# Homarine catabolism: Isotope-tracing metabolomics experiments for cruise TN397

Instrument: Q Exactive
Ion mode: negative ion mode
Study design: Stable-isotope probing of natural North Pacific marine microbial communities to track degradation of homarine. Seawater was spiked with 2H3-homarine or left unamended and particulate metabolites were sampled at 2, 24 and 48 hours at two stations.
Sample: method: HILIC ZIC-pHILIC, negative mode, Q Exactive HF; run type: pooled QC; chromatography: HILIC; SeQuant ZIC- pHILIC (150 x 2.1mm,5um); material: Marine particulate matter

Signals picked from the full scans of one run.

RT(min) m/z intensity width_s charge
0.33 139.0617 7.7e4 15 -
0.33 241.0847 7.6e4 9 -
0.33 137.0712 6.7e4 18 -
0.33 255.1003 6.6e4 6 -
0.33 149.0542 6.3e4 17 -
0.33 154.0615 6.3e4 20 -
0.33 141.0661 6.1e4 10 -
0.33 182.0466 6.1e4 14 -
0.33 168.0773 5.3e4 7 -
0.33 215.0937 5.2e4 13 -
0.33 205.0730 5.1e4 8 -
0.33 152.0823 4.8e4 8 -
0.33 173.0576 4.3e4 6 -
0.33 215.0685 4.3e4 7 -
0.35 123.0554 5.6e5 15 -
0.35 159.0670 5.0e5 22 -
0.35 108.0557 4.2e5 20 -
0.35 138.0665 4.2e5 14 -
0.35 174.0780 1.7e5 7 -
0.35 200.0939 1.3e5 19 -
0.35 191.0934 9.0e4 29 -
0.35 203.0935 7.8e4 7 -
0.35 103.0291 5.3e4 12 -
0.35 185.0462 4.7e4 13 -
0.35 116.9335 4.5e4 25 -
0.35 117.9277 4.2e4 13 -
0.36 213.0893 1.3e5 18 -
0.36 156.0559 1.0e5 6 -
0.36 114.9352 9.3e4 8 -
0.36 155.0356 7.5e4 13 -
0.36 121.0591 6.0e4 23 -
0.36 99.0441 5.6e4 31 -
0.36 224.0943 5.5e4 9 -
0.38 161.0826 1.7e5 19 -
0.38 216.0891 1.3e5 8 -
0.38 225.0893 1.2e5 18 -
0.38 143.0355 8.3e4 29 -
0.38 199.1701 6.0e4 16 -
0.46 157.0114 5.1e4 31 -
0.47 213.0892 8.5e4 6 -
0.47 214.0811 6.7e4 8 -
0.47 273.0768 4.3e4 15 -
0.49 191.0571 5.0e4 5 -
0.50 91.0389 4.5e4 14 -
0.52 221.1546 5.0e4 30 -
0.52 209.9489 4.7e4 10 -
0.53 61.0018 1.9e5 6 -
0.53 238.1277 6.3e4 29 -
0.53 61.0430 4.7e4 6 -
0.53 237.0896 4.2e4 12 -
0.58 108.0445 5.1e4 17 -
0.58 170.0466 5.0e4 18 -
0.58 248.7664 4.9e4 5 -
0.58 105.9824 4.3e4 5 -
0.62 178.0617 6.6e4 21 -
0.62 92.0260 5.1e4 13 -
0.62 150.0301 5.1e4 6 -
0.62 132.0194 4.6e4 9 -
0.64 159.0305 4.2e4 23 -
0.65 97.9721 4.7e4 8 -
0.67 61.0358 1.1e5 18 -
0.68 126.0299 6.3e4 29 -
0.68 99.0553 6.0e4 46 -
0.68 91.0389 5.2e4 23 -
0.68 117.9277 4.8e4 17 -
0.70 213.0736 7.2e4 9 -
0.70 180.0773 5.4e4 8 -
0.70 189.0891 5.1e4 13 -
0.71 76.9869 4.1e5 11 -
0.71 121.0591 8.9e4 9 -
0.71 141.0661 4.4e4 17 -
0.73 257.9393 4.5e4 6 -
0.74 199.1701 5.3e4 5 -
0.76 114.9352 7.9e4 6 -
0.76 218.1049 5.1e4 16 -
0.76 172.0704 5.0e4 18 -
0.76 158.0353 4.6e4 23 -
0.78 61.0174 4.5e5 6 -
0.79 248.7669 7.2e4 6 -
0.81 116.9334 4.5e4 20 -
0.81 147.0557 4.5e4 5 -
0.82 61.0362 8.1e4 24 -
0.84 158.0717 1.2e5 5 -
0.84 146.0545 1.0e5 15 -
0.84 61.0270 8.1e4 37 -
0.84 179.0569 7.4e4 20 -
0.84 176.0573 6.6e4 28 -
0.84 97.0033 6.4e4 15 -
0.84 132.0387 4.8e4 16 -
0.85 115.0058 4.4e4 35 -
0.88 114.9352 7.2e4 19 -
0.88 80.0107 4.5e4 22 -
0.90 187.0982 4.9e4 17 -
0.90 214.0782 4.7e4 7 -
0.91 96.0444 6.0e4 23 -
0.93 129.0297 5.2e4 16 -
0.99 105.9826 5.1e4 16 -
0.99 185.0462 4.3e4 7 -
1.00 162.0778 2.1e5 23 -
1.00 213.0892 1.2e5 10 -
1.00 134.0589 8.4e4 26 -
1.00 169.0514 6.1e4 21 -
1.00 110.0713 5.7e4 13 -
1.02 171.0671 4.7e5 20 -
1.02 228.0888 8.4e4 11 -
1.02 61.0269 8.3e4 20 -
1.02 146.0464 8.0e4 25 -
1.02 176.0824 7.0e4 30 -
1.02 147.0304 6.8e4 39 -
1.02 237.0894 5.6e4 17 -
1.02 159.0305 4.6e4 10 -
1.02 119.0480 4.3e4 9 -
1.06 239.1129 4.6e4 81 -
1.08 61.0015 2.2e5 11 -
1.08 80.0107 4.2e4 4 -
1.10 218.1047 5.0e4 18 -
1.11 116.9335 4.8e4 5 -
1.13 214.0802 7.9e4 24 -
1.13 211.9123 5.1e4 7 -
1.14 473.2832 5.8e4 23 -
1.16 61.0174 5.4e5 4 -
1.16 248.7667 7.4e4 19 -
1.17 66.0085 5.6e5 24 -
1.17 87.0440 3.7e5 98 -
1.17 119.0605 2.0e5 22 -
1.17 76.0028 1.6e5 10 -
1.17 110.0430 1.3e5 7 -
1.17 94.0400 1.2e5 21 -
1.17 235.1214 1.1e5 17 -
1.17 119.0354 1.0e5 9 -
1.17 199.0735 9.7e4 51 -
1.17 94.0036 8.5e4 56 -
1.17 135.9701 8.0e4 74 -
1.17 116.0343 7.3e4 22 -
1.17 154.0614 7.0e4 13 -
1.17 193.0729 6.5e4 22 -
1.17 96.0193 6.2e4 39 -
1.17 93.0196 5.9e4 10 -
1.17 227.1048 5.3e4 9 -
1.17 227.0174 4.9e4 12 -
1.17 132.0195 4.6e4 9 -
1.17 200.0574 4.4e4 6 -
1.17 85.0032 4.4e4 20 -
1.19 122.0350 5.5e5 40 -
1.19 117.0193 1.0e5 17 -
1.19 61.0271 9.4e4 16 -
1.19 137.0460 9.1e4 8 -
1.19 150.0301 7.7e4 24 -
1.19 149.0825 7.4e4 14 -
1.19 68.0243 7.2e4 30 -
1.19 243.0999 6.4e4 17 -
1.19 191.0570 5.2e4 15 -
1.20 187.0734 7.8e4 10 -
1.22 201.0890 5.7e4 19 -
1.22 110.0714 5.0e4 11 -
1.23 265.1485 6.9e4 11 -
1.23 165.0405 4.4e4 8 -
1.25 61.0013 3.5e5 5 -
1.25 401.0278 5.7e4 6 -
1.26 351.0454 2.2e5 8 -
1.26 365.0608 1.2e5 9 -
1.28 91.0210 2.2e5 30 -
1.28 337.0157 5.8e4 5 -
1.28 222.9699 4.6e4 23 -
1.29 301.0484 2.8e5 7 -
1.29 273.1864 1.8e5 10 -
1.29 213.0890 1.1e5 15 -
1.29 239.0676 7.3e4 7 -
1.29 379.0766 6.7e4 7 -
1.31 249.1861 1.0e5 8 -
1.31 275.2020 8.7e4 10 -
1.31 61.0367 6.9e4 15 -
1.32 317.2127 2.0e5 10 1
1.32 315.0643 1.8e5 7 -
1.32 287.0328 1.4e5 5 -
1.32 168.9887 7.7e4 4 -
1.32 293.2126 6.3e4 8 -
1.32 61.0103 5.5e4 11 -
1.34 227.2017 2.2e5 14 -
1.34 309.1711 1.8e5 9 -
1.34 239.1289 1.2e5 7 -
1.34 251.2020 1.2e5 10 -
1.34 269.2127 1.0e5 10 -
1.34 353.0106 8.8e4 4 -
1.34 337.2390 8.5e4 12 -
1.34 213.1859 8.4e4 11 -
1.34 335.1872 6.1e4 5 -
1.34 325.2028 5.9e4 13 -
1.34 241.1810 5.7e4 10 -
1.34 387.1699 5.7e4 5 -
1.34 277.1449 5.4e4 14 -
1.35 293.1764 5.8e5 9 1
1.35 75.0076 4.8e5 103 -
1.35 237.0356 3.1e5 5 -
1.35 289.1815 3.0e5 8 1
1.35 225.1860 2.4e5 10 -
1.35 291.1970 2.3e5 9 -
1.35 359.2234 1.1e5 12 -
1.35 221.1547 1.1e5 8 -
1.35 215.1652 8.4e4 14 -
1.35 197.1545 6.9e4 9 -
1.35 195.1388 5.4e4 6 -
1.37 349.2027 1.2e5 21 -
1.37 205.1231 1.1e5 5 -
1.37 223.1703 9.2e4 9 -
1.37 251.0516 8.4e4 6 -
1.37 273.0029 7.6e4 5 -
1.37 117.0448 7.0e4 13 -
1.37 285.2076 5.7e4 7 -
1.38 375.2186 5.0e4 8 -
1.40 333.2076 2.7e5 12 1
1.40 185.1543 2.0e5 8 -
1.40 179.0708 1.7e5 5 -
1.40 331.1921 1.1e5 15 -
1.40 139.0168 8.5e4 5 -
1.40 313.1815 8.5e4 11 -
1.40 267.1969 6.8e4 10 -
1.40 157.0115 5.6e4 19 -
1.40 96.0444 5.5e4 18 -
1.40 203.0133 5.3e4 5 -
1.42 118.9916 2.4e5 5 -
1.42 263.1657 1.6e5 7 -
1.42 377.2337 1.4e5 10 -
1.42 323.2233 1.2e5 14 -
1.42 61.0271 1.1e5 26 -
1.42 253.1449 7.7e4 6 -
1.42 329.1284 7.0e4 6 -
1.42 119.0354 5.7e4 14 -
1.42 83.0433 5.6e4 5 -
1.42 243.1966 5.3e4 4 -
1.43 82.0287 4.9e5 35 -
1.43 307.1921 1.1e5 7 -
1.43 187.1336 1.1e5 7 -
1.43 305.1763 7.4e4 11 -
1.43 169.1228 7.0e4 5 -
1.43 61.0078 5.9e4 5 -
1.43 218.1048 5.6e4 10 -
1.43 137.0711 5.3e4 23 -
1.43 132.0387 4.5e4 7 -
1.45 184.0624 1.3e5 8 -
1.45 148.9518 1.1e5 5 -
1.45 61.0046 9.1e4 9 -
1.45 194.0433 8.6e4 8 -
1.45 309.2077 7.2e4 11 -
1.45 155.1071 6.5e4 16 -
1.45 117.0911 5.3e4 21 -
1.45 61.0430 5.1e4 5 -
1.46 173.1178 1.9e5 7 -
1.46 61.0359 1.3e5 37 -
1.46 347.1869 8.0e4 19 -
1.46 196.0625 7.8e4 6 -
1.46 213.1495 6.3e4 5 -
1.46 211.1337 5.4e4 14 -
1.46 131.0435 5.1e4 7 -
1.48 313.1452 1.3e5 8 -
1.48 165.0915 8.8e4 9 -
1.48 288.9979 8.5e4 4 -
1.48 363.1823 6.4e4 7 -
1.48 228.0888 4.9e4 7 -
1.49 173.0050 1.5e5 7 -
1.49 221.0820 9.0e4 7 -
1.49 211.9118 8.9e4 19 -
1.49 212.2356 8.4e4 9 -
1.51 199.1337 9.7e4 12 -
1.51 167.1072 7.8e4 8 -
1.51 61.0103 5.4e4 7 -
1.51 212.0168 5.3e4 16 -
1.52 177.0916 2.7e5 7 -
1.52 199.0974 9.9e4 6 -
1.52 148.1125 6.3e4 15 -
1.52 283.6375 5.6e4 16 -
1.54 319.1402 4.0e5 8 1
1.54 225.0075 2.2e5 9 -
1.54 351.2184 1.8e5 8 -
1.54 141.0007 1.3e5 21 -
1.54 277.1559 8.3e4 8 -
1.55 173.0226 1.4e5 6 -
1.55 208.9897 1.0e5 6 -
1.55 115.0058 5.3e4 23 -
1.55 283.6300 4.9e4 7 -
1.57 243.1716 1.8e5 10 -
1.57 159.1020 1.1e5 5 -
1.58 179.0345 1.6e5 7 -
1.58 163.0758 1.3e5 9 -
1.58 419.2083 9.9e4 8 -
1.58 141.0913 8.9e4 8 -
1.58 91.0389 5.7e4 19 -
1.58 227.0080 4.2e4 7 -
1.60 107.0241 3.5e5 19 -
1.60 215.0739 1.9e5 17 -
1.60 210.0593 1.3e5 16 -
1.60 200.0939 1.2e5 6 -
1.60 375.1666 1.0e5 6 -
1.60 114.9353 9.0e4 54 -
1.60 134.0589 8.6e4 9 -
1.60 237.0895 6.2e4 8 -
1.60 93.0195 5.8e4 21 -
1.60 212.1311 5.3e4 13 -
1.62 102.0550 1.6e5 114 -
1.62 185.0822 1.3e5 12 -
1.62 165.0186 1.1e5 9 -
1.62 311.1868 9.6e4 12 -
1.62 85.0396 9.1e4 40 -
1.62 185.1179 9.0e4 13 -
1.62 126.0300 5.0e4 8 -
1.63 214.9686 2.3e5 6 -
1.63 216.9656 1.1e5 4 -
1.63 165.0404 1.0e5 8 -
1.63 131.0436 5.8e4 12 -
1.63 155.0707 5.2e4 19 -
1.65 159.0068 1.8e5 8 -
1.65 201.1494 1.0e5 6 -
1.65 227.2019 6.2e4 22 -
1.65 311.1693 4.5e4 10 -
1.66 197.0816 4.1e5 7 1
1.66 157.0100 1.2e5 5 -
1.66 291.1610 7.5e4 9 -
1.66 61.0099 6.0e4 8 -
1.66 149.0542 4.6e4 6 -
1.68 242.1764 3.3e5 8 1
1.68 161.0827 2.2e5 6 -
1.68 189.0778 2.2e5 13 -
1.68 119.0605 2.0e5 8 -
1.68 198.0783 1.9e5 6 -
1.68 135.0555 1.9e5 6 -
1.68 202.0732 1.7e5 9 -
1.68 160.0622 1.7e5 14 -
1.68 119.0241 1.4e5 12 -
1.68 164.0823 1.2e5 5 -
1.68 213.0893 1.2e5 4 -
1.68 115.0292 1.0e5 16 -
1.68 188.0935 1.0e5 12 -
1.68 147.0304 9.8e4 6 -
1.68 117.0189 9.5e4 30 -
1.68 178.0617 8.1e4 5 -
1.68 228.0888 7.9e4 10 -
1.68 211.0737 7.0e4 6 -
1.68 201.0890 6.5e4 16 -
1.68 97.0033 5.7e4 9 -
1.68 141.0661 4.7e4 7 -
1.68 187.0976 4.3e4 5 -
1.70 117.0448 7.9e4 9 -
1.70 263.1405 5.8e4 6 -
1.70 248.7664 5.6e4 6 -
1.70 215.0097 5.5e4 11 -
1.70 238.1277 5.4e4 17 -
1.71 171.1021 3.0e5 16 -
1.71 145.0862 1.8e5 7 -
1.73 76.9869 5.2e5 6 -
1.73 79.9562 5.3e4 7 -
1.74 112.9845 1.8e5 6 -
1.74 153.0914 8.6e4 8 -
1.74 261.1281 5.2e4 5 -
1.76 225.0771 5.8e4 12 -
1.77 227.0925 3.5e5 9 -
1.77 300.1823 1.6e5 10 -
1.77 229.1559 1.5e5 11 -
1.77 61.0044 8.2e4 12 -
1.77 119.0491 5.4e4 11 -
1.80 116.9335 5.7e4 12 -
1.80 125.0599 5.2e4 6 -
1.80 196.0628 5.0e4 7 -
1.82 61.0363 1.2e5 19 -
1.82 187.1336 7.2e4 12 -
1.82 246.0571 4.2e4 7 -
1.83 255.0878 2.7e5 7 -
1.83 202.0731 1.4e5 5 -
1.83 191.0934 8.9e4 19 -
1.83 187.0734 8.5e4 26 -
1.83 117.0190 7.7e4 18 -
1.83 227.1049 6.3e4 11 -
1.83 160.0837 6.0e4 12 -
1.83 199.0976 5.6e4 15 -
1.83 222.9699 5.6e4 15 -
1.83 375.1305 5.4e4 9 -
1.85 95.0604 9.3e4 55 -
1.85 152.0345 6.5e4 19 -
1.85 100.0030 5.4e4 7 -
1.85 96.0444 5.0e4 11 -
1.85 99.0077 4.4e4 30 -
1.86 224.9849 1.8e5 6 -
1.86 179.0380 1.1e5 5 -
1.86 61.0270 9.8e4 17 -
1.86 199.0067 8.7e4 5 -
1.86 115.0139 5.7e4 14 -
1.88 137.0235 3.3e5 5 -
1.88 129.0548 2.1e5 13 -
1.88 180.0331 8.3e4 4 -
1.88 169.0137 7.8e4 5 -
1.88 165.0915 4.9e4 12 -
1.89 93.0335 3.6e5 23 -
1.89 183.1021 1.1e5 7 -
1.91 163.0394 1.5e5 6 -
1.91 287.1294 9.3e4 7 -
1.91 165.0187 6.6e4 6 -
1.91 107.0492 6.0e4 15 -
1.91 248.7671 5.2e4 7 -
1.91 239.1130 4.5e4 36 -
1.92 305.1246 1.6e5 8 -
1.92 211.0974 6.2e4 15 -
